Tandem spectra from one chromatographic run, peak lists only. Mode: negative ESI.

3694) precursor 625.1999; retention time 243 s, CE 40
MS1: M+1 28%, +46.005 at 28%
{60.8908   35.8, 89.1222   36.9, 267.7190   39.4, 300.9887   100.0, 575.9626   41.9}

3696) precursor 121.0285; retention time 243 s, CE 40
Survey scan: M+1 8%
{62.4072   7.9, 75.6511   7.0, 76.1956   5.6, 78.0449   6.3, 78.4994   6.6, 93.6442   6.4, 115.2571   6.1, 115.4413   6.1, 121.0284   100.0}

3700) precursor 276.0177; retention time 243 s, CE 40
{102.9490   26.9, 186.0243   82.3, 218.0579   77.7, 218.0850   100.0, 248.0257   40.6}

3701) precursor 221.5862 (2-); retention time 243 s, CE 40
{62.4008   17.3, 153.0182   30.1, 174.9203   32.6, 190.9994   14.7, 192.9289   67.1, 206.0240   16.8, 215.3152   13.0, 215.3403   100.0, 300.9791   26.7, 421.3148   11.6}

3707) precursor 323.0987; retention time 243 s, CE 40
{78.9584   91.5, 89.0240   100.0, 96.9690   77.1, 263.9256   87.5, 300.9781   94.7, 323.1011   92.0}

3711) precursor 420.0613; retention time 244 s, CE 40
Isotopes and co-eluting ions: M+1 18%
{53.4662   31.5, 67.7783   30.7, 96.9601   84.8, 140.6993   31.8, 214.4210   68.6, 214.4704   43.7, 221.6104   100.0, 221.6319   42.0, 323.9558   31.7, 378.4826   34.1}

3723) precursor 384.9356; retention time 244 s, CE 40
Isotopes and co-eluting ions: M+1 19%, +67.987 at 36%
{76.2030   20.6, 112.9855   34.2, 134.5024   17.2, 200.2888   20.8, 216.3045   100.0, 216.3309   77.3, 291.3733   20.5, 300.9851   55.0}

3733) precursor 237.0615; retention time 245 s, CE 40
{71.0967   21.6, 77.0281   20.9, 103.9198   29.3, 132.9910   28.4, 152.9982   44.9, 217.8757   56.6, 217.9012   100.0}

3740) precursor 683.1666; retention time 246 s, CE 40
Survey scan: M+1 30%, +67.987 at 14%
{62.4137   19.6, 64.1403   16.3, 140.3954   12.8, 188.2737   13.6, 194.3781   13.8, 214.7005   100.0, 214.7269   61.1, 260.6405   13.8, 300.9836   39.2, 595.3537   14.7}

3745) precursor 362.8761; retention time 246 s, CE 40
{158.9791   66.7, 215.0730   100.0, 215.1211   91.7, 295.1060   83.4, 300.9829   93.1, 351.2794   92.8}

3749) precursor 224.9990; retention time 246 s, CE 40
{59.0131   39.4, 71.0131   35.6, 89.0234   96.1, 179.0583   58.4, 216.0610   83.6, 216.0877   100.0, 225.0011   47.2}

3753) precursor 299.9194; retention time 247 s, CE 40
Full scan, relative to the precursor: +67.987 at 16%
{120.0124   13.5, 187.9433   22.4, 217.2452   100.0, 231.9347   20.7}

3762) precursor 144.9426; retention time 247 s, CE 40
{61.9762   87.8, 103.0749   93.2, 106.9443   90.7, 123.0199   100.0}

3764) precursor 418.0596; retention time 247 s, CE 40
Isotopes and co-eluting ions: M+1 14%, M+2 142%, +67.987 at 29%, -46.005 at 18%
{110.1289   44.1, 150.0423   100.0, 223.1609   45.0, 241.9396   50.5, 281.8144   50.5, 282.0880   95.0, 336.4183   55.6, 350.0771   52.0}

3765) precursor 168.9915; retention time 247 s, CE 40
{96.9608   31.9, 97.0286   28.6, 112.9560   27.6, 120.9909   30.6, 124.8853   28.7, 124.9587   35.2, 125.0245   42.4, 140.9520   27.4, 148.9855   29.3, 168.9917   100.0}

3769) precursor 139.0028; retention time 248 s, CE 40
{62.3861   100.0, 69.2734   98.3}

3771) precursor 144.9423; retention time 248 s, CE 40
{50.1436   95.3, 52.2894   97.0, 85.5766   86.2, 93.3770   88.9, 96.3493   94.9, 98.6137   100.0}

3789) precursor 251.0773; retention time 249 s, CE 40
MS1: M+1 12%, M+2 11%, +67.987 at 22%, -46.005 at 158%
{147.1772   65.2, 194.9284   66.7, 222.9229   72.1, 251.0806   100.0}

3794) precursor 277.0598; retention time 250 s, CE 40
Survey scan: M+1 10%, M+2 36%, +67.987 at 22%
{61.7900   9.6, 62.3858   10.6, 83.0323   10.4, 83.0502   10.0, 135.8171   11.3, 145.6062   12.3, 216.6552   100.0, 228.7995   14.6, 253.6195   13.5}

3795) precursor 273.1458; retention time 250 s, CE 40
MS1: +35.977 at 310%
{59.5690   10.9, 62.3808   14.3, 92.5534   13.1, 116.3047   13.4, 217.0348   100.0, 225.7713   13.1, 228.8942   16.5}

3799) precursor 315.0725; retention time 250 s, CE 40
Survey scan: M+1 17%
{92.9384   7.5, 108.0205   77.9, 109.0295   31.8, 152.0103   54.0, 153.0207   28.7, 219.7982   16.5, 219.8243   22.8, 315.0728   100.0}

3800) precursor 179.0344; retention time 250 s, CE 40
{59.0127   5.5, 71.0126   4.7, 87.0085   2.8, 89.0239   3.0, 90.9970   38.8, 92.9955   3.1, 122.9596   2.9, 134.9870   100.0, 150.9534   9.8, 179.0365   8.5}

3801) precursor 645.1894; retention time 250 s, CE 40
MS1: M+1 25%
{55.9927   18.1, 80.0015   21.2, 159.0686   23.7, 185.9285   20.7, 219.2417   100.0, 291.0276   22.4, 300.9829   36.8, 318.0020   18.6, 514.4108   22.0}

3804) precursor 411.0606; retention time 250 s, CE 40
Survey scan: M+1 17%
{96.9597   100.0, 120.8621   50.8, 241.0045   49.2, 300.9709   58.4, 301.0060   79.4, 350.6946   49.1}

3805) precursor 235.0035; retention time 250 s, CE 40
{130.9947   100.0, 158.9622   91.5}

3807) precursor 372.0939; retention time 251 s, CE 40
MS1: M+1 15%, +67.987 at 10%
{76.0828   20.4, 80.9931   22.4, 103.1282   24.5, 122.0248   64.8, 137.1557   21.6, 154.8276   20.2, 242.1271   21.0, 249.0644   89.3, 300.9943   47.2, 372.0961   100.0}

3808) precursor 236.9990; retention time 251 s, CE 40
{55.9134   74.6, 61.9436   93.3, 86.9471   70.7, 152.9975   100.0, 230.2607   75.3}

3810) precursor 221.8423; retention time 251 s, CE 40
{66.9106   13.3, 99.1311   11.6, 103.9190   14.7, 218.0425   14.2, 221.8424   100.0}

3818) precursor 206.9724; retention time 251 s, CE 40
{73.0290   4.4, 75.0021   13.6, 92.9957   4.3, 118.9920   64.5, 139.0027   1.9, 161.0449   19.0, 162.9596   2.2, 162.9822   100.0, 192.0436   2.4, 206.9721   44.6}

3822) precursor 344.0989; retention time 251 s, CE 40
{164.0363   22.7, 175.2239   15.8, 218.0805   100.0, 300.9747   31.3, 301.0084   21.8, 302.6787   15.7}

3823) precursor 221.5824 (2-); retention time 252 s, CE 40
{59.0130   19.4, 62.3605   22.2, 78.9581   19.4, 92.9953   25.1, 153.0177   44.9, 174.9202   65.2, 192.9285   100.0, 202.9147   22.3, 220.0094   51.9, 300.9792   23.3}

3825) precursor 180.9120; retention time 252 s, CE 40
{59.0127   10.3, 71.0127   15.3, 89.0231   12.5, 92.9189   26.8, 92.9927   49.5, 101.0233   13.0, 112.9846   38.3, 136.9090   17.9, 136.9827   100.0, 152.9167   7.7}

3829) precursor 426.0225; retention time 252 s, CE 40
{78.9585   90.0, 83.0967   41.3, 134.0490   40.0, 158.9259   42.3, 265.0193   51.1, 300.9778   100.0, 301.0119   49.1, 382.2354   46.0, 426.0282   85.2}

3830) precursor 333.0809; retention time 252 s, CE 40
{71.0138   86.4, 123.1074   80.2, 159.8027   76.4, 236.1848   84.0, 265.0975   94.1, 300.9810   100.0}

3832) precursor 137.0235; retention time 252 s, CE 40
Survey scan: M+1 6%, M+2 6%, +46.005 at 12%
{59.8929   62.6, 62.3971   86.2, 62.4002   100.0}

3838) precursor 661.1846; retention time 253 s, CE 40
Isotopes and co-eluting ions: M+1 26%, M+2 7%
{71.0130   27.6, 75.0080   27.2, 300.9927   44.7, 661.1862   100.0}

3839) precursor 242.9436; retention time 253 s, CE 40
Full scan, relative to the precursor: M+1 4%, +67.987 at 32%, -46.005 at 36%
{87.0082   3.3, 118.9653   14.9, 146.9604   76.5, 174.9555   100.0, 185.0871   2.6}

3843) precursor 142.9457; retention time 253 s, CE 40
{54.2066   88.4, 62.4096   100.0, 88.0652   93.1, 97.0570   97.9}

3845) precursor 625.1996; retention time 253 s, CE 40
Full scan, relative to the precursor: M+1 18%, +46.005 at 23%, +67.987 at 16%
{61.0512   11.7, 159.0400   12.2, 216.8202   100.0, 268.0228   12.2, 300.9662   12.6, 300.9997   23.3, 531.2396   11.9, 561.0542   11.4}

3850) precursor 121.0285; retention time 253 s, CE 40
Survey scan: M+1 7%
{61.2558   7.8, 62.4074   8.2, 86.8524   6.4, 105.6098   7.3, 121.0284   100.0}

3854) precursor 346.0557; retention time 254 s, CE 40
{78.9584   100.0, 96.1001   36.5, 106.9240   42.3, 114.9834   46.9, 346.0592   69.5}

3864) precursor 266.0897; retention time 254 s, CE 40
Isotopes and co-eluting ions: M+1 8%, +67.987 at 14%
{108.0203   9.2, 109.1329   3.8, 123.9764   3.7, 133.0148   20.8, 150.0413   96.0, 176.0593   9.4, 216.0022   35.4, 219.8458   17.0, 266.0900   100.0}

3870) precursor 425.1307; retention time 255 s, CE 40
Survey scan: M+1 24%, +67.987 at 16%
{209.8854   63.7, 227.1935   70.1, 246.9752   76.9, 300.9773   83.2, 425.1347   100.0}

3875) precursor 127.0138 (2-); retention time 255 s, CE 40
{62.1047   9.0, 62.3903   12.9, 74.8236   8.8, 76.9578   8.4, 101.9523   10.4, 108.3303   9.1, 182.1022   10.5, 216.1150   100.0}

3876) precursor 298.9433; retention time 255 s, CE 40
{62.3986   7.8, 87.0641   8.2, 215.4067   100.0, 252.8984   15.1}

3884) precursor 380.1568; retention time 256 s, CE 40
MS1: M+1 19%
{76.0373   48.7, 121.8411   54.6, 146.0822   62.6, 180.9381   60.8, 380.1591   100.0}

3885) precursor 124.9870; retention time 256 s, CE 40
{85.4357   86.8, 98.8802   100.0, 108.9856   79.5, 118.8390   82.9}

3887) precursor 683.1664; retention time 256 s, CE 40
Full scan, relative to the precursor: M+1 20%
{58.0531   88.3, 183.1478   84.2, 205.1391   88.7, 587.1036   100.0}

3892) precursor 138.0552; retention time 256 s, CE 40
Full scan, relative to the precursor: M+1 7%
{51.0056   100.0, 51.1240   83.3, 53.6660   87.7, 126.5600   97.1}

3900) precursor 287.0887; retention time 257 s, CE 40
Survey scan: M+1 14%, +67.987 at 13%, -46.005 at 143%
{157.0775   44.1, 217.8105   21.6, 218.1399   77.1, 218.1668   100.0, 219.0793   34.7, 241.0854   88.8}

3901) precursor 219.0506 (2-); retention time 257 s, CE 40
{75.0080   12.3, 89.0240   27.0, 154.9476   17.2, 157.0761   100.0, 170.9618   15.1, 172.9597   16.1, 172.9778   19.8, 190.9869   52.4, 219.0529   14.0, 221.6038   21.8}

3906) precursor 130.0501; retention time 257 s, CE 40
{62.3910   100.0, 96.1221   94.8, 121.8180   100.0, 127.2490   82.6}

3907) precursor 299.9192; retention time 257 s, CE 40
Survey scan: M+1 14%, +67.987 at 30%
{52.0442   14.8, 136.1645   15.3, 187.9434   26.0, 203.1830   16.0, 218.2644   100.0}

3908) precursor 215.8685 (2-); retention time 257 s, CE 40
{62.4038   25.0, 62.4069   21.0, 63.4545   24.2, 125.8722   100.0, 147.0650   21.7, 157.8641   51.2, 200.9313   21.2, 300.9774   42.8, 301.0168   31.9, 332.7907   22.4}

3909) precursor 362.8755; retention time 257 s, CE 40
{78.9585   15.4, 120.8681   15.4, 158.9793   17.1, 217.1035   100.0, 217.1289   34.5, 223.1009   17.5, 295.1086   21.9, 300.9856   35.3, 324.2242   17.0, 351.0965   19.0}

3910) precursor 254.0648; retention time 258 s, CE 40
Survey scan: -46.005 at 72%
{126.0585   46.8, 186.0777   100.0, 198.0006   44.0, 232.9595   46.2}

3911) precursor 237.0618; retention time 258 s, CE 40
{100.0791   56.7, 103.9203   61.5, 132.9908   64.5, 152.9975   100.0, 178.8433   61.1}

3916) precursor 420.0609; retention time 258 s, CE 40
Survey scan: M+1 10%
{96.9590   65.7, 131.0748   7.6, 218.7828   13.6, 218.8083   40.2, 264.3115   7.7, 270.8832   7.8, 301.0032   10.0, 344.4161   8.9, 407.3371   8.4, 420.0619   100.0}

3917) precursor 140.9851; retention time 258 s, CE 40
{50.4280   87.8, 52.1968   99.3, 68.9978   84.6, 70.7406   100.0}

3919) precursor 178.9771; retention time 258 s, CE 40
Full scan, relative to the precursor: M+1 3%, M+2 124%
{59.0127   5.1, 71.0133   4.4, 87.0084   3.0, 89.0243   4.4, 90.9970   38.4, 92.9955   4.0, 122.9596   3.7, 134.9869   100.0, 150.9531   12.6, 178.9794   34.7}

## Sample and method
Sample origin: Triticum aestivum
Instrument: Thermo Q Exactive HF-X Orbitrap
Sample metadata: extract: 80% methanol; method: negative polarity, C18; material: grain; strain: Zhoumai 22; chromatography: Reversed phase; Thermo Hypersil GOLD C18 (100 x 2.1mm, 1.9um); cultivar: ZM22
Project: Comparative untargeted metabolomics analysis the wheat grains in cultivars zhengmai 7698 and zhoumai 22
